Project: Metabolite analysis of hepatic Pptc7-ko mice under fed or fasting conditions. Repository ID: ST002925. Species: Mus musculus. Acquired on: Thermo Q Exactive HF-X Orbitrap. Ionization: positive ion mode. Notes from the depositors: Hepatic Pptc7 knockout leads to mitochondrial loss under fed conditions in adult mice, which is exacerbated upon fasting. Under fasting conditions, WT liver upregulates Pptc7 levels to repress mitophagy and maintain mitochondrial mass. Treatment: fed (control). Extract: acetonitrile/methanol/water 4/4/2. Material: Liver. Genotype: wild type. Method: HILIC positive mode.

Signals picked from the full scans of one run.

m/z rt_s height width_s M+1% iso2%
104.9926 4 4.4e6 29 - -
687.4409 6 5.0e5 27 - -
701.4081 6 1.5e6 28 - -
192.9441 6 1.2e6 25 - -
160.0965 6 4.3e5 27 - -
123.0553 7 1.1e6 28 - -
139.1227 7 5.2e5 28 - -
165.1132 13 6.1e5 28 - -
107.9670 13 3.7e6 25 - -
142.1224 13 6.9e5 28 - -
164.9670 13 5.7e5 27 - -
146.0186 14 2.9e6 29 - -
186.9950 14 1.1e6 28 - -
190.0195 14 5.5e5 25 - -
148.9931 15 3.6e6 26 - -
123.9407 15 2.4e6 28 - -
139.9144 15 2.2e6 28 - -
233.9705 18 4.5e5 24 - -
166.0972 20 6.9e5 27 - -
165.0506 20 5.7e5 27 - -
158.0961 20 4.7e5 28 - -
685.4342 25 4.3e6 28 48 -
475.2964 25 3.6e6 3 31 -
492.3228 25 1.0e6 3 - -
460.2685 25 5.9e5 26 - -
199.9987 26 1.4e6 30 - -
432.2373 26 8.5e5 4 - -
450.2876 26 6.3e5 3 - -
199.0008 26 3.7e5 28 - -
607.3900 27 1.5e6 3 - -
318.2996 27 9.8e5 27 - -
181.0281 27 7.6e5 28 - -
736.5412 27 5.4e5 2 - -
280.0852 27 3.9e5 3 - -
421.2206 27 3.2e6 2 - -
385.2927 27 2.6e6 2 - -
692.3982 27 2.0e6 2 - -
355.0688 27 1.9e6 2 - -
341.2654 27 1.6e6 3 - -
413.3245 27 1.3e6 2 - -
195.1223 27 3.6e5 6 - -
146.9800 28 3.2e6 5 - -
174.1485 28 2.8e6 3 - -
429.3177 28 2.2e6 3 - -
539.0731 28 2.1e6 4 - -
424.3620 28 1.7e6 2 - -
220.0279 28 3.5e6 3 - -
336.3108 28 3.2e6 3 - -
312.3256 28 3.0e6 2 - -
415.0412 28 1.8e6 3 - -
410.2189 29 4.1e6 3 - -
463.3266 29 4.0e6 5 - -
86.0968 29 2.7e6 4 - -
393.7908 29 2.7e6 3 - -
179.9967 29 2.3e6 5 - -
96.1577 29 2.0e6 2 - -
96.1560 29 1.9e6 3 - -
302.1855 29 1.4e6 3 - -
505.4103 30 4.1e6 6 35 -
461.3476 30 3.7e6 4 - -
299.0335 30 3.5e6 3 - -
210.0037 30 2.6e6 3 - -
313.9578 30 2.4e6 4 - -
392.7737 30 2.4e6 3 - -
212.0946 30 1.5e6 34 - -
267.0792 30 4.2e6 2 - -
390.2976 30 1.9e6 4 - -
181.1007 31 2.1e6 3 - -
573.3787 31 1.6e6 3 - -
111.0441 32 4.2e6 3 - -
103.0544 32 3.9e6 3 - -
167.9932 32 3.7e6 4 - -
115.0543 32 3.6e6 3 - -
83.0495 32 3.0e6 3 - -
85.0288 32 3.0e6 3 - -
279.1222 32 2.5e6 3 - -
277.1065 32 2.3e6 3 - -
414.6559 32 2.2e6 3 - -
550.2648 32 1.9e6 3 - -
98.7538 32 1.8e6 3 - -
80.0499 32 1.8e6 3 - -
98.7521 32 1.6e6 3 - -
69.0340 32 1.5e6 3 - -
127.0389 32 1.3e6 3 - -
413.1947 32 4.2e6 4 - -
503.3335 32 3.4e6 2 - -
528.2694 32 2.3e6 3 - -
282.2785 32 2.2e6 3 - -
621.3479 32 2.1e6 2 - -
146.0962 32 2.0e6 3 - -
372.3465 32 2.0e6 2 - -
406.2918 32 1.9e6 4 - -
81.0339 32 1.8e6 2 - -
145.1008 32 1.4e6 3 - -
333.2778 32 1.3e6 3 - -
384.3097 33 2.0e6 2 - -
348.2888 33 1.8e6 5 - -
366.2996 33 3.3e6 5 - -
392.3123 33 3.2e6 4 - -
134.0963 33 3.2e6 3 - -
214.1798 33 2.0e6 3 - -
319.2740 33 1.8e6 2 - -
305.2582 33 1.7e6 2 - -
296.2579 33 1.6e6 4 - -
666.3777 33 1.4e6 3 - -
259.1687 33 1.0e6 3 - -
297.1327 34 3.5e6 2 - -
332.2114 34 2.5e6 2 - -
138.1275 34 1.9e6 35 - -
123.0804 34 1.7e6 5 - -
502.2795 34 1.6e6 3 - -
397.3060 34 1.1e6 3 - -
346.2731 34 5.8e5 4 - -
470.3492 34 3.2e6 2 - -
268.2265 34 2.7e6 3 - -
413.2527 34 1.7e6 2 - -
258.2060 34 1.5e6 3 - -
364.2841 34 1.3e6 5 - -
95.0859 34 1.2e6 5 - -
109.1013 34 1.1e6 3 - -
316.2840 34 7.2e5 3 - -
81.0704 34 7.0e5 3 - -
746.5609 35 4.3e6 2 46 -
254.1240 35 4.3e6 2 - -
250.1105 35 3.9e6 2 - -
343.1746 35 3.8e6 2 - -
226.1798 35 3.8e6 2 - -
623.5023 35 3.6e6 2 50 -
209.1016 35 3.3e6 2 - -
429.2476 35 3.2e6 2 - -
790.5861 35 3.2e6 2 - -
624.9431 35 3.2e6 2 - -
527.2035 35 3.1e6 2 27 -
646.4543 35 3.1e6 2 77 -
180.1016 35 3.1e6 2 - -
270.1906 35 3.0e6 2 - -
834.6136 35 3.0e6 2 54 -
482.2938 35 2.9e6 2 - -
878.6392 35 2.9e6 3 - -
253.0865 35 2.8e6 2 - -
329.2792 35 2.8e6 2 - -
244.1903 35 2.7e6 3 - -
922.6656 35 2.5e6 2 - -
300.2891 35 2.4e6 3 - -
625.5181 35 2.3e6 2 - -
411.2366 35 2.3e6 2 - -
690.4811 35 2.2e6 2 - -
268.1749 35 2.1e6 2 - -
555.2557 35 2.0e6 2 - -
155.1177 35 1.8e6 2 - -
572.4363 35 1.8e6 2 - -
651.5339 35 1.7e6 2 - -
603.5337 35 1.6e6 2 - -
887.5628 35 1.6e6 3 - -
712.4944 35 1.5e6 2 - -
601.5177 35 1.5e6 3 - -
198.1849 35 1.4e6 2 - -
435.2340 35 1.4e6 3 - -
734.5060 35 1.4e6 2 - -
812.5437 35 1.4e6 6 - -
121.1011 35 1.3e6 5 - -
904.5891 35 1.3e6 4 - -
576.5060 35 1.3e6 2 - -
808.5127 35 1.0e6 3 - -
381.3102 35 9.4e5 2 - -
165.0908 35 9.2e5 2 - -
123.1168 35 8.5e5 3 - -
619.4389 35 8.5e5 2 - -
165.0755 35 4.3e6 2 - -
279.2038 35 4.0e6 6 - -
300.2011 35 3.7e6 3 11 -
344.2271 35 3.6e6 3 - -
256.1749 35 3.4e6 5 11 -
388.2528 35 3.3e6 2 - -
478.2615 35 3.2e6 2 - -
361.2731 35 2.8e6 2 - -
283.1745 35 2.7e6 3 - -
517.3297 35 2.4e6 2 - -
604.3531 35 2.2e6 2 - -
316.1748 35 2.0e6 3 - -
327.2006 35 1.3e6 3 - -
522.2852 35 1.2e6 2 - -
549.1832 35 9.6e5 2 - -
744.5508 35 7.3e5 2 - -
393.2088 36 4.1e6 3 15 -
437.2343 36 3.8e6 2 - -
536.2642 36 3.1e6 3 - -
432.2795 36 2.9e6 3 23 -
653.3345 36 2.9e6 2 36 -
244.2267 36 2.6e6 4 - -
481.2608 36 2.5e6 2 - -
476.3058 36 2.5e6 3 - -
609.3081 36 2.4e6 2 35 -
648.3790 36 2.3e6 3 - -
525.2873 36 2.3e6 3 - -
565.2821 36 2.3e6 2 - -
520.3321 36 2.3e6 3 23 -
692.4052 36 2.3e6 4 39 -
736.4309 36 2.0e6 4 38 -
569.3135 36 2.0e6 3 - -
289.2480 36 1.9e6 2 - -
564.3580 36 1.6e6 4 - -
780.4567 36 1.5e6 5 40 -
608.3840 36 1.5e6 4 - -
521.2553 36 1.4e6 2 - -
409.1834 36 1.3e6 3 - -
652.4105 36 1.2e6 4 - -
453.2082 36 1.1e6 2 - -
477.2299 36 1.0e6 2 - -
497.2354 36 9.4e5 2 - -
433.2039 36 5.3e5 2 - -
349.1825 36 4.2e6 4 - -
395.1669 36 2.7e6 6 20 -
697.3606 36 2.6e6 3 35 -
735.3339 36 2.1e6 6 - -
741.3866 36 2.0e6 3 31 -
613.3392 36 1.5e6 2 - -
785.4131 36 1.3e6 3 - -
332.3154 36 1.1e6 2 - -
212.1488 36 1.1e6 5 - -
346.3309 36 1.0e6 6 - -
657.3646 36 9.2e5 3 - -
383.1436 36 8.3e5 5 - -
824.4829 36 8.0e5 5 - -
858.4020 36 6.1e5 5 - -
868.5096 36 5.6e5 3 - -
836.4197 36 5.5e5 4 - -
520.2694 36 4.1e5 5 - -
487.3597 36 3.8e5 9 - -
332.3303 37 3.1e6 8 23 -
318.2996 37 2.9e6 6 - -
304.2843 37 2.2e6 5 - -
238.1467 37 1.3e6 9 - -
196.1257 37 1.1e6 6 - -
248.0383 37 9.2e5 5 - -
403.1329 37 7.4e5 4 - -
270.3150 37 4.8e5 6 - -
177.1117 37 4.0e5 3 - -
210.0791 37 2.1e6 10 - -
277.1042 37 1.8e6 5 - -
218.1076 37 1.7e6 6 - -
233.0782 37 1.5e6 5 - -
75.0446 37 1.2e6 5 - -
243.1198 37 1.2e6 5 - -
276.1234 37 4.5e5 6 - -
560.2619 38 2.5e6 4 34 -
186.9950 38 1.9e6 6 - -
256.2992 38 1.1e6 8 - -
260.1286 38 1.0e6 4 - -
121.0318 38 4.9e5 9 - -
390.2971 38 4.0e5 14 - -
232.0610 38 4.0e6 6 12 -
553.2552 38 3.3e6 8 49 -
569.2289 38 2.9e6 14 43 17
316.2112 38 2.6e6 6 17 -
181.0282 38 2.0e6 5 - -
165.0506 38 1.6e6 8 - -
457.1805 38 1.3e6 19 - -
293.1522 38 1.3e6 5 - -
284.1998 38 1.3e6 3 - -
471.3056 38 1.1e6 2 - -
851.3957 38 1.1e6 6 53 -
268.9978 38 1.1e6 4 - -
323.1359 38 9.4e5 6 - -
374.3024 38 8.9e5 6 - -
421.2582 38 8.4e5 5 - -
589.3264 38 8.3e5 7 - -
794.5615 38 7.7e5 8 - -
320.1495 38 6.3e5 15 - -
202.9689 38 5.8e5 21 - -
284.9717 38 5.6e5 4 - -
628.3811 38 5.6e5 6 - -
456.1679 38 5.1e5 6 - -
576.2353 38 4.8e5 4 - -
141.1019 38 3.7e5 17 - -
388.2822 38 3.4e5 5 - -
619.2714 39 4.1e6 6 38 -
792.5510 39 3.7e6 7 - -
787.5064 39 2.6e6 18 - -
782.5675 39 2.5e6 4 42 -
836.5429 39 2.4e6 6 52 18
199.9986 39 2.4e6 7 - -
788.5175 39 2.3e6 6 40 -
834.5975 39 2.1e6 4 54 -
832.5830 39 2.0e6 4 57 -
810.5982 39 1.7e6 3 46 -
828.5493 39 1.4e6 3 46 -
422.3199 39 1.3e6 9 - -
812.5153 39 1.2e6 4 58 -
830.5666 39 1.0e6 4 - -
854.5664 39 1.0e6 3 68 -
789.4661 39 1.0e6 6 46 -
909.5446 39 9.3e5 4 - -
814.5328 39 9.0e5 5 - -
858.5237 39 8.7e5 5 63 -
804.5509 39 8.6e5 4 53 -
272.0921 39 7.8e5 6 - -
784.4829 39 6.5e5 5 - -
222.0544 39 6.3e5 4 - -
376.3179 39 5.5e5 12 - -
834.5236 39 5.3e5 4 - -
459.1772 39 5.2e5 5 - -
809.5153 39 4.3e5 6 - -
344.2060 39 4.2e5 7 - -
168.1228 39 4.2e5 6 - -
443.3332 39 4.0e5 8 - -
810.4985 39 3.9e5 5 - -
320.2561 39 3.9e5 7 - -
440.2011 39 3.5e5 4 - -
146.0186 39 4.0e6 17 - -
762.5048 39 2.6e6 8 44 -
443.2715 39 8.0e5 8 - -
199.0009 39 6.9e5 5 - -
780.5508 39 5.9e5 5 - -
638.3457 39 5.4e5 9 - -
672.4073 39 4.8e5 3 - -
374.3620 39 4.4e5 9 - -
808.4785 39 4.0e5 2 - -
284.2941 39 3.7e5 7 - -
238.0924 39 3.5e5 6 - -
767.5392 40 2.4e6 7 - -
599.3892 40 1.1e6 3 - -
122.0965 40 8.9e5 17 - -
299.0999 40 7.7e5 13 - -
649.5178 40 6.4e5 8 - -
724.5257 40 4.8e5 6 - -
671.3390 40 4.5e5 4 - -
727.4635 40 4.2e5 14 - -
626.5207 40 4.0e5 9 - -
119.0604 40 2.6e6 4 - -
164.0736 40 1.5e6 5 - -
158.9638 40 7.2e5 7 - -
316.2841 40 6.6e5 4 - -
110.0601 40 5.1e5 14 - -
335.9365 40 5.0e5 5 - -
174.0815 40 3.8e5 7 - -
360.9891 40 3.8e5 4 - -
124.0757 40 3.7e5 15 - -
122.9677 41 1.8e6 5 - -
319.9626 41 1.0e6 5 - -
79.0418 41 9.9e5 9 - -
96.0447 41 9.5e5 15 - -
122.9832 41 7.6e5 5 - -
199.9904 42 1.1e6 6 - -
449.3476 42 8.7e5 6 - -
218.0241 42 4.9e5 4 - -
576.3307 42 4.7e5 9 - -
196.0422 42 3.9e5 2 - -
129.1021 42 3.4e5 18 - -
461.2718 42 2.2e6 7 - -
498.3066 42 8.1e5 9 34 -
188.0559 42 4.9e5 15 - -
550.2648 42 4.3e5 8 - -
174.9377 42 4.1e5 4 - -
435.3148 42 4.1e5 9 - -
446.2529 43 2.7e6 7 21 -
708.5107 43 2.1e6 7 44 -
421.1959 43 1.8e6 12 25 -
407.3009 43 1.3e6 14 - -
653.3203 43 1.2e6 10 39 -
712.2998 43 7.2e5 9 - -
716.4132 43 4.5e5 7 - -
489.3173 43 4.3e5 5 - -
480.2440 43 3.7e5 8 - -
237.1229 43 3.6e5 4 - -
600.4666 43 3.4e5 16 - -
79.9902 43 2.9e6 8 - -
298.1677 43 1.5e6 18 - -
122.7218 43 1.3e6 3 - -
694.4942 43 7.4e5 5 47 -
528.2696 43 6.2e5 10 - -
112.0759 43 3.8e5 7 - -
139.0863 44 1.1e6 8 - -
314.1083 44 4.5e5 6 - -
300.6998 44 3.9e5 3 - -
146.1173 45 2.8e6 4 - -
120.0637 45 3.4e5 14 - -
244.1904 45 1.0e6 5 - -
530.3472 45 3.6e5 4 - -
132.1018 46 8.3e5 5 - -
259.2011 46 7.0e5 3 - -
225.1331 46 3.4e5 16 - -
104.9925 47 4.3e6 13 - -
272.0404 47 3.3e6 3 12 9
492.3626 47 6.1e5 4 50 -
184.0602 47 4.7e5 5 - -
608.3918 47 4.5e5 4 - -
198.0613 47 3.9e5 6 - -
294.0222 47 4.3e6 4 11 9
120.9662 47 1.0e6 57 - -
726.4605 47 8.8e5 9 - -
309.9964 47 4.2e5 3 - -
567.1493 47 4.0e5 4 - -
569.1462 47 3.7e5 3 - -
247.1147 48 2.4e6 9 - -
219.1126 48 1.2e6 4 - -
202.0858 48 9.8e5 4 - -
702.4113 48 5.4e5 7 - -
514.8775 48 3.4e5 5 - -
721.5054 48 1.3e6 17 - -
